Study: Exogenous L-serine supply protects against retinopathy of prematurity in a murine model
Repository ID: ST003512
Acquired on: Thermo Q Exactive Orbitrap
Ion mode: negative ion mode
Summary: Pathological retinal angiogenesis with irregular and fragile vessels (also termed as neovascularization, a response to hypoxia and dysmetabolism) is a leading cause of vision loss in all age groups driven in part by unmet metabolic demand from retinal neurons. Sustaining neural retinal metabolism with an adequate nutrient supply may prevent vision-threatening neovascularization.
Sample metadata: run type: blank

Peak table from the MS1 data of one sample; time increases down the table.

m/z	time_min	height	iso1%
173.082	18.66	5.7e3	-
93.008	18.66	5.5e3	-
172.914	18.68	1.7e4	-
119.039	18.68	1.4e4	-
175.953	18.68	1.2e4	-
270.880	18.68	6.6e3	-
121.020	18.68	6.4e3	-
69.899	18.68	5.3e3	-
191.093	18.70	5.6e3	-
216.088	18.73	8.0e3	-
176.894	18.73	6.3e3	-
311.901	18.75	2.5e4	-
136.935	18.77	1.6e4	-
108.038	18.80	6.2e3	-
119.039	18.82	1.5e4	-
84.462	18.82	7.2e3	-
172.997	18.84	3.1e4	-
154.981	18.84	1.6e4	-
76.981	18.84	1.3e4	-
257.960	18.84	7.5e3	-
148.050	18.89	2.3e4	-
107.043	18.89	1.8e4	-
149.045	18.89	8.7e3	-
378.842	18.89	5.4e3	-
106.020	18.89	5.4e3	-
175.061	18.91	1.3e4	-
107.024	18.91	1.1e4	-
148.960	18.91	9.0e3	-
340.839	18.93	1.7e4	-
362.821	18.93	9.4e3	-
221.822	18.93	6.0e3	-
147.066	18.96	1.4e4	-
124.050	18.96	1.1e4	-
371.867	18.96	9.4e3	-
149.045	18.96	8.5e3	-
198.077	18.96	7.7e3	-
106.059	18.96	6.2e3	-
164.045	18.96	5.6e3	-
172.999	18.98	1.9e4	-
119.040	18.98	1.0e4	-
